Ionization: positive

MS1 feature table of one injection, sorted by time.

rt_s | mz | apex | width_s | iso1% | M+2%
949 | 891.584 | 6.2e1 | 4 | - | -
949 | 736.472 | 5.6e1 | 3 | - | -
949 | 505.358 | 5.5e1 | 3 | - | -
949 | 763.428 | 1.9e2 | 2 | 48 | -
949 | 541.381 | 1.5e2 | 5 | 45 | -
949 | 792.471 | 1.3e2 | 5 | - | -
949 | 613.459 | 1.2e2 | 5 | - | -
949 | 718.424 | 1.2e2 | 6 | - | -
949 | 806.502 | 1.1e2 | 13 | - | -
949 | 779.402 | 7.6e1 | 7 | - | -
949 | 725.397 | 7.4e1 | 7 | - | -
949 | 720.436 | 6.8e1 | 4 | - | -
949 | 739.374 | 6.4e1 | 5 | - | -
949 | 559.393 | 6.3e1 | 6 | - | -
949 | 877.525 | 5.8e1 | 5 | - | -
949 | 869.554 | 5.5e1 | 5 | - | -
949 | 489.344 | 5.5e1 | 10 | - | -
950 | 691.430 | 1.9e2 | 6 | 46 | -
950 | 759.426 | 1.7e2 | 9 | - | -
950 | 649.392 | 1.5e2 | 6 | - | -
950 | 650.412 | 9.5e1 | 6 | 56 | -
950 | 837.455 | 9.3e1 | 6 | - | -
950 | 547.397 | 8.0e1 | 7 | - | -
950 | 793.465 | 7.7e1 | 4 | - | -
950 | 842.528 | 7.0e1 | 6 | - | -
950 | 503.334 | 6.4e1 | 6 | 47 | -
950 | 569.413 | 6.3e1 | 7 | - | -
950 | 602.424 | 6.3e1 | 10 | - | -
950 | 647.383 | 6.0e1 | 6 | - | -
950 | 869.572 | 5.7e1 | 3 | - | -
950 | 849.512 | 5.0e1 | 6 | - | -
950 | 507.387 | 4.6e1 | 12 | - | -
950 | 841.525 | 4.2e1 | 4 | - | -
950 | 723.389 | 1.4e2 | 4 | 51 | -
950 | 850.556 | 1.3e2 | 7 | 54 | -
950 | 335.254 | 1.2e2 | 20 | - | -
950 | 833.495 | 9.7e1 | 7 | - | -
950 | 913.415 | 9.4e1 | 6 | 55 | 108
950 | 618.419 | 8.7e1 | 3 | - | -
950 | 761.424 | 8.1e1 | 7 | - | -
950 | 721.427 | 8.0e1 | 4 | - | -
950 | 746.457 | 7.9e1 | 3 | - | -
950 | 758.559 | 7.3e1 | 4 | - | -
950 | 964.600 | 6.6e1 | 11 | 48 | -
950 | 870.551 | 5.0e1 | 5 | - | -
950 | 663.384 | 4.7e1 | 6 | - | -
950 | 886.550 | 4.3e1 | 5 | - | -
950 | 971.563 | 4.3e1 | 2 | - | -
951 | 738.481 | 9.4e1 | 5 | - | -
951 | 779.532 | 5.9e1 | 6 | - | -
951 | 843.472 | 1.3e2 | 6 | - | -
951 | 634.413 | 6.4e1 | 3 | - | -
951 | 690.453 | 5.3e1 | 4 | - | -
951 | 632.397 | 5.0e1 | 10 | - | -
952 | 311.232 | 6.3e1 | 5 | - | -
952 | 672.404 | 4.7e1 | 7 | - | -
952 | 843.461 | 1.2e2 | 4 | 58 | -
952 | 643.448 | 1.1e2 | 6 | - | -
952 | 665.384 | 5.6e1 | 6 | - | -
952 | 760.447 | 5.0e1 | 3 | - | -
952 | 963.595 | 4.3e1 | 10 | - | -
953 | 625.437 | 1.4e2 | 5 | 35 | -
953 | 768.547 | 1.1e2 | 9 | - | -
953 | 313.263 | 6.4e1 | 5 | - | -
953 | 603.443 | 6.2e1 | 7 | 36 | -
953 | 742.524 | 5.8e1 | 4 | - | -
953 | 967.553 | 5.6e1 | 6 | - | -
953 | 554.505 | 7.4e1 | 9 | 40 | -
953 | 906.558 | 5.9e1 | 17 | - | -
953 | 905.569 | 5.6e1 | 5 | - | -
954 | 716.548 | 1.5e2 | 11 | - | -
954 | 764.474 | 8.6e1 | 4 | - | -
954 | 805.495 | 7.5e1 | 5 | - | -
954 | 795.519 | 5.9e1 | 11 | - | -
954 | 865.479 | 5.6e1 | 3 | - | -
954 | 866.543 | 5.6e1 | 9 | - | -
955 | 567.395 | 8.1e1 | 6 | - | -
955 | 641.280 | 7.2e1 | 3 | - | -
955 | 707.401 | 6.8e1 | 8 | - | -
955 | 636.251 | 1.9e2 | 5 | - | -
955 | 741.390 | 8.2e1 | 6 | - | -
955 | 724.329 | 7.4e1 | 2 | - | -
955 | 737.473 | 7.4e1 | 7 | - | -
955 | 733.401 | 5.8e1 | 7 | 51 | -
955 | 652.259 | 4.7e1 | 5 | - | -
955 | 701.245 | 4.5e1 | 5 | - | -
956 | 653.254 | 1.7e2 | 6 | 47 | -
956 | 747.449 | 1.3e2 | 6 | 61 | -
956 | 671.263 | 1.1e2 | 9 | 55 | -
956 | 685.241 | 1.1e2 | 6 | 52 | -
956 | 567.404 | 8.1e1 | 4 | - | -
956 | 730.483 | 7.7e1 | 4 | - | -
956 | 737.482 | 7.4e1 | 6 | - | -
956 | 505.349 | 7.4e1 | 4 | - | -
956 | 821.462 | 7.1e1 | 6 | - | -
956 | 635.246 | 6.9e1 | 6 | - | -
956 | 620.259 | 5.2e1 | 3 | - | -
956 | 681.242 | 5.0e1 | 4 | - | -
956 | 891.587 | 4.3e1 | 4 | - | -
956 | 688.253 | 4.3e1 | 10 | - | -
